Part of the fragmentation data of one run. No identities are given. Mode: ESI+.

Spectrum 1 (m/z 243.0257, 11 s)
{57.070, 2.29}; {67.054, 2.02}; {69.070, 2.05}; {71.049, 2.10}; {75.003, 7.80}; {75.021, 31.05}; {81.070, 3.44}; {89.037, 2.50}; {95.086, 4.94}; {99.081, 2.04}; {109.102, 3.65}; {121.009, 72.90}; {123.024, 41.67}; {152.981, 100.00}; {154.996, 9.33}; {178.996, 3.76}; {197.020, 11.08}; {243.025, 42.87}

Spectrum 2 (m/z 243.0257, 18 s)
{57.070, 3.24}; {67.054, 2.25}; {71.049, 2.26}; {75.003, 9.15}; {75.021, 31.23}; {81.070, 4.06}; {83.086, 2.49}; {95.086, 4.79}; {109.102, 3.41}; {121.009, 73.73}; {123.024, 43.07}; {152.980, 100.00}; {154.996, 8.04}; {178.996, 3.75}; {197.020, 10.38}; {243.025, 41.65}

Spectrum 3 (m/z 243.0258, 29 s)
{57.070, 3.85}; {75.003, 8.57}; {75.021, 34.20}; {81.070, 3.29}; {89.037, 2.05}; {95.086, 4.35}; {109.102, 3.76}; {121.009, 68.51}; {123.024, 41.65}; {123.117, 2.25}; {152.981, 100.00}; {154.996, 6.96}; {178.996, 3.84}; {197.020, 9.62}; {243.026, 40.48}

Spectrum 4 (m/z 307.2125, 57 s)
{59.049, 2.38}; {153.003, 6.63}; {155.019, 19.34}; {171.014, 100.00}; {221.102, 3.94}; {223.118, 18.21}; {239.113, 37.18}; {307.212, 32.67}

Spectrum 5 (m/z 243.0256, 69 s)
{57.070, 3.74}; {71.049, 2.08}; {75.003, 9.06}; {75.021, 33.57}; {81.070, 3.85}; {83.086, 2.98}; {89.037, 2.12}; {95.086, 3.81}; {109.101, 3.83}; {121.009, 76.07}; {123.024, 40.89}; {123.080, 2.12}; {152.980, 100.00}; {154.996, 6.76}; {178.996, 4.01}; {189.164, 2.28}; {197.020, 11.15}; {243.025, 43.43}

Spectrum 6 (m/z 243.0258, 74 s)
{57.070, 2.81}; {69.070, 2.49}; {71.049, 2.38}; {75.003, 9.28}; {75.021, 34.69}; {81.070, 3.88}; {85.065, 2.09}; {95.086, 3.99}; {109.101, 3.84}; {121.009, 66.60}; {123.024, 41.89}; {123.081, 2.20}; {152.981, 100.00}; {154.996, 8.01}; {178.996, 3.87}; {189.163, 2.13}; {197.020, 10.94}; {243.026, 43.70}

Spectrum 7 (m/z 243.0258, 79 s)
{57.070, 3.68}; {67.054, 2.34}; {71.049, 2.54}; {75.003, 8.84}; {75.021, 35.94}; {81.070, 3.15}; {83.086, 2.43}; {89.037, 2.91}; {95.086, 5.04}; {109.101, 4.43}; {121.009, 74.66}; {123.024, 45.51}; {123.117, 2.37}; {152.981, 100.00}; {154.996, 8.28}; {178.996, 4.89}; {197.020, 9.92}; {243.025, 41.72}

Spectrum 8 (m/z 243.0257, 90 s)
{57.070, 3.35}; {71.049, 2.65}; {75.003, 7.48}; {75.021, 30.81}; {81.070, 2.99}; {83.086, 2.21}; {95.086, 4.47}; {97.065, 2.31}; {109.102, 3.48}; {119.086, 2.14}; {121.009, 67.97}; {123.024, 38.70}; {123.117, 2.52}; {152.981, 100.00}; {154.996, 8.76}; {178.997, 4.11}; {197.020, 9.23}; {243.026, 44.87}

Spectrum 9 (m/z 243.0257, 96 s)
{57.070, 3.29}; {69.070, 2.22}; {75.003, 7.89}; {75.021, 34.72}; {81.070, 3.30}; {83.086, 2.54}; {85.065, 2.56}; {89.037, 2.20}; {95.086, 3.94}; {109.101, 4.10}; {121.009, 70.51}; {123.024, 41.26}; {123.117, 2.91}; {152.980, 100.00}; {154.996, 7.57}; {178.996, 4.57}; {197.019, 11.07}; {243.025, 38.38}

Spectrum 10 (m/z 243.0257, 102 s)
{57.070, 3.24}; {69.070, 2.38}; {75.003, 8.51}; {75.021, 29.17}; {81.070, 3.34}; {89.037, 2.08}; {95.086, 4.92}; {97.102, 2.17}; {109.101, 4.27}; {121.009, 64.06}; {123.024, 38.43}; {123.117, 2.61}; {136.972, 2.30}; {152.980, 100.00}; {154.996, 8.76}; {178.996, 4.72}; {197.019, 9.81}; {243.025, 43.19}

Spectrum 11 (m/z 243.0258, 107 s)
{57.070, 3.19}; {69.070, 2.84}; {71.049, 2.35}; {75.003, 8.50}; {75.021, 32.64}; {81.070, 3.43}; {89.037, 2.36}; {95.086, 4.71}; {109.102, 4.12}; {121.009, 76.22}; {123.024, 41.89}; {123.117, 2.28}; {147.117, 2.60}; {152.981, 100.00}; {154.996, 7.12}; {178.996, 5.58}; {197.020, 11.68}; {243.026, 42.90}

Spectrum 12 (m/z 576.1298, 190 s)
{192.033, 10.81}; {210.044, 64.65}; {218.014, 3.60}; {228.055, 22.72}; {236.023, 29.71}; {254.034, 100.00}; {272.045, 10.29}; {277.049, 2.59}; {313.274, 3.48}; {327.102, 23.43}; {345.111, 8.35}; {353.081, 6.25}; {358.060, 2.87}; {371.091, 4.46}; {397.070, 64.65}; {415.081, 53.86}; {438.097, 6.73}

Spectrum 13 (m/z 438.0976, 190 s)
{174.023, 2.32}; {192.033, 11.72}; {210.044, 69.87}; {218.013, 4.90}; {228.054, 28.66}; {236.023, 26.15}; {254.034, 100.00}; {259.040, 2.82}; {272.045, 10.80}; {277.050, 2.89}; {327.102, 19.97}; {345.112, 8.01}; {353.081, 4.75}; {358.060, 3.40}; {371.091, 4.69}; {397.071, 48.29}; {415.081, 38.84}; {438.098, 4.09}

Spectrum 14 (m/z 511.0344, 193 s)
{92.050, 4.48}; {101.017, 3.78}; {108.045, 13.48}; {156.011, 88.62}; {256.021, 100.00}

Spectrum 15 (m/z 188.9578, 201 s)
{106.905, 100.00}; {147.931, 50.93}; {165.942, 34.62}; {188.957, 3.19}

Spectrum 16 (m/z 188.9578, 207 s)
{106.905, 100.00}; {147.931, 50.34}; {165.942, 32.79}; {188.958, 2.79}

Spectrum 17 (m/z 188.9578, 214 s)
{106.905, 100.00}; {147.931, 46.63}; {165.942, 33.03}; {188.958, 2.65}

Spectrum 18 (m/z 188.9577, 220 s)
{106.905, 100.00}; {147.931, 49.51}; {165.942, 31.96}; {188.958, 3.01}

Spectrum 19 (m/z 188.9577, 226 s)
{106.905, 100.00}; {147.931, 49.90}; {165.942, 30.96}; {188.958, 3.46}

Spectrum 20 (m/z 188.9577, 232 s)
{106.905, 100.00}; {147.931, 48.22}; {165.942, 31.49}; {188.957, 3.38}

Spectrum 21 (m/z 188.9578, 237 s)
{106.905, 100.00}; {147.931, 51.76}; {165.942, 32.59}; {188.958, 3.38}

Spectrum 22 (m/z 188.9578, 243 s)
{106.905, 100.00}; {147.931, 50.49}; {165.942, 34.18}; {188.958, 3.95}

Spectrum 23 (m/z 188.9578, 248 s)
{106.905, 100.00}; {147.931, 50.73}; {165.942, 31.27}; {188.957, 3.65}

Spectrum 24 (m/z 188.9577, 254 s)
{106.905, 100.00}; {147.931, 47.49}; {165.942, 31.57}; {188.958, 4.26}

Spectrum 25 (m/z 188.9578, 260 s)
{106.905, 100.00}; {147.931, 48.07}; {165.942, 31.40}; {188.957, 3.86}

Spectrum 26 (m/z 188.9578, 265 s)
{106.905, 100.00}; {147.931, 49.32}; {165.942, 32.13}; {188.958, 4.08}

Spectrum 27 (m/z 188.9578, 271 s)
{106.905, 100.00}; {147.931, 49.05}; {165.942, 29.79}; {188.957, 3.52}

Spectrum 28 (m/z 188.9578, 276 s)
{106.905, 100.00}; {147.931, 51.42}; {165.942, 30.74}; {188.957, 4.09}

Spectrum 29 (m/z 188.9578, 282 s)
{106.905, 100.00}; {147.931, 50.29}; {165.942, 32.37}; {188.958, 4.17}

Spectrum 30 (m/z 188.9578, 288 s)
{106.905, 100.00}; {147.931, 48.97}; {165.942, 30.05}; {188.958, 4.37}

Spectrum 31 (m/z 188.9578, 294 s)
{106.905, 100.00}; {147.931, 50.49}; {165.942, 32.57}; {188.958, 5.43}

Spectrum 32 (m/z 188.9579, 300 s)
{106.905, 100.00}; {147.931, 53.91}; {165.942, 31.93}; {188.958, 4.62}

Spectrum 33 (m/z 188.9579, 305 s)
{106.905, 100.00}; {147.931, 48.46}; {165.942, 31.69}; {188.957, 5.36}

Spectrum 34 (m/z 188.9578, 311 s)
{106.905, 100.00}; {147.931, 51.66}; {165.942, 32.86}; {188.958, 5.13}

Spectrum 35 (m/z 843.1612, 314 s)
{92.050, 3.30}; {108.045, 13.88}; {156.012, 41.41}; {167.070, 18.59}; {177.796, 3.67}; {184.053, 3.12}; {235.054, 44.97}; {267.080, 21.72}; {390.056, 4.82}; {422.083, 100.00}; {581.485, 3.96}

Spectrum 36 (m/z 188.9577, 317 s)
{106.905, 100.00}; {147.931, 51.22}; {165.942, 32.37}; {188.957, 5.26}

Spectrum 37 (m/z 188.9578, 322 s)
{106.905, 100.00}; {147.931, 45.58}; {165.942, 31.35}; {188.957, 5.51}

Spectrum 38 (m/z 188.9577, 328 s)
{106.905, 100.00}; {147.931, 50.20}; {165.942, 30.69}; {188.958, 5.50}

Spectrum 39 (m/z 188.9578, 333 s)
{106.905, 100.00}; {147.931, 46.85}; {165.942, 29.98}; {188.958, 6.13}

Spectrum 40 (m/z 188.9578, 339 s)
{106.905, 100.00}; {147.931, 50.63}; {165.942, 30.83}; {188.958, 5.47}

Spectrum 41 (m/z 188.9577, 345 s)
{106.905, 100.00}; {147.931, 49.24}; {165.942, 31.47}; {188.958, 6.80}

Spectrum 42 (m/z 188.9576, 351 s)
{106.905, 100.00}; {147.931, 52.88}; {165.942, 31.49}; {188.958, 5.78}

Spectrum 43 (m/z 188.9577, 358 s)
{106.905, 100.00}; {147.931, 49.93}; {165.942, 29.54}; {188.958, 5.69}

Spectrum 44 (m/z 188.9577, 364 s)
{106.905, 100.00}; {147.931, 49.78}; {165.942, 30.88}; {188.958, 6.00}

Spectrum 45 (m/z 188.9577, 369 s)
{106.905, 100.00}; {147.931, 51.46}; {165.942, 34.03}; {188.957, 6.65}

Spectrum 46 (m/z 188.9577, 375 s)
{106.905, 100.00}; {147.931, 48.63}; {165.942, 30.49}; {188.958, 6.86}

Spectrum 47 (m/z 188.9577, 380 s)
{106.905, 100.00}; {147.931, 48.68}; {165.942, 30.76}; {188.958, 6.85}

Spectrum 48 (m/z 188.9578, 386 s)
{106.905, 100.00}; {147.931, 47.90}; {165.942, 30.08}; {188.958, 6.82}

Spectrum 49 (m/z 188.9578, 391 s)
{106.905, 100.00}; {147.931, 49.39}; {165.942, 30.30}; {188.958, 6.17}

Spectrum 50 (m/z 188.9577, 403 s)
{106.905, 100.00}; {147.931, 48.19}; {165.942, 29.37}; {188.957, 7.23}

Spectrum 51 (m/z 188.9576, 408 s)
{106.905, 100.00}; {147.931, 50.93}; {165.942, 30.64}; {188.958, 7.26}

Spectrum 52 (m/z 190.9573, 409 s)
{108.904, 100.00}; {149.931, 45.34}; {167.941, 29.54}; {190.957, 7.06}

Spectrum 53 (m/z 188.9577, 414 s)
{106.905, 100.00}; {147.931, 50.88}; {165.942, 29.57}; {188.958, 7.21}

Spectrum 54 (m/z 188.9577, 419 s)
{106.905, 100.00}; {147.931, 47.12}; {165.942, 29.93}; {188.957, 6.91}

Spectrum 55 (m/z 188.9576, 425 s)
{106.905, 100.00}; {147.931, 48.34}; {165.942, 30.74}; {188.957, 7.15}

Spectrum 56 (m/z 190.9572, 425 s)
{108.904, 100.00}; {149.931, 47.85}; {167.941, 28.96}; {190.957, 7.42}

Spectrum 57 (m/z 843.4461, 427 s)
{95.086, 4.17}; {141.018, 3.12}; {149.133, 2.92}; {175.148, 3.46}; {190.167, 3.10}; {217.160, 3.11}; {408.333, 3.27}; {436.328, 7.24}; {437.337, 3.20}; {453.336, 36.33}; {454.339, 100.00}; {454.404, 3.43}; {455.342, 65.72}; {456.346, 58.06}; {472.349, 4.34}; {473.352, 2.97}; {474.353, 3.70}; {650.388, 5.00}

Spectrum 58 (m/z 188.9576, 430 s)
{106.905, 100.00}; {147.931, 49.90}; {165.942, 29.35}; {188.958, 6.85}

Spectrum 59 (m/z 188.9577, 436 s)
{106.905, 100.00}; {147.931, 48.61}; {165.942, 30.69}; {188.957, 6.98}

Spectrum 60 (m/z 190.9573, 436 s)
{108.904, 100.00}; {149.931, 48.61}; {167.941, 30.00}; {190.957, 7.51}

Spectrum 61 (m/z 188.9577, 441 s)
{106.905, 100.00}; {147.931, 51.03}; {165.942, 30.81}; {188.958, 7.85}

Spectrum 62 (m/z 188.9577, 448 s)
{106.905, 100.00}; {147.931, 46.66}; {165.942, 29.76}; {188.958, 6.78}

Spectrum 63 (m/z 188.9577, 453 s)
{106.905, 100.00}; {147.931, 49.39}; {165.942, 30.25}; {188.957, 7.38}

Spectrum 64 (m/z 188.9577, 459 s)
{106.905, 100.00}; {147.931, 48.22}; {165.942, 30.15}; {188.957, 8.18}

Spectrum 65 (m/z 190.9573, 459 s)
{108.904, 100.00}; {149.931, 47.39}; {167.941, 29.91}; {190.957, 7.47}

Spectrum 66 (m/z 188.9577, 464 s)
{106.905, 100.00}; {147.931, 52.15}; {165.942, 30.10}; {188.957, 7.45}

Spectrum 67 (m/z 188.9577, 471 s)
{106.905, 100.00}; {147.931, 49.05}; {165.942, 31.32}; {188.957, 8.04}

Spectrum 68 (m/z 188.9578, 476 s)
{106.905, 100.00}; {147.931, 50.20}; {165.942, 29.54}; {188.958, 8.52}

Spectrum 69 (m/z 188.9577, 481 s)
{106.905, 100.00}; {147.931, 50.34}; {165.942, 30.44}; {188.958, 9.08}

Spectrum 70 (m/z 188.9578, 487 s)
{106.905, 100.00}; {147.931, 50.20}; {165.942, 31.35}; {188.957, 9.23}

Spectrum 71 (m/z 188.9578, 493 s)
{106.905, 100.00}; {147.931, 47.46}; {165.942, 29.39}; {188.958, 8.83}

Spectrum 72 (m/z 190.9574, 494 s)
{108.905, 100.00}; {135.117, 2.09}; {149.931, 46.92}; {167.941, 30.10}; {190.957, 9.17}

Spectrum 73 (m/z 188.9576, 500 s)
{106.905, 100.00}; {147.931, 50.49}; {165.942, 31.45}; {188.958, 9.44}

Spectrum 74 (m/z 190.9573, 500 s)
{108.905, 100.00}; {149.931, 52.59}; {167.941, 32.57}; {190.957, 10.05}

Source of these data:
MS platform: Q Exactive
Sample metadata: run type: pooled QC; method: positive mode, Q Exactive, MS2 DDA
Data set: DOM LCMS Interlab Ring Trial - Lab 2
Accession: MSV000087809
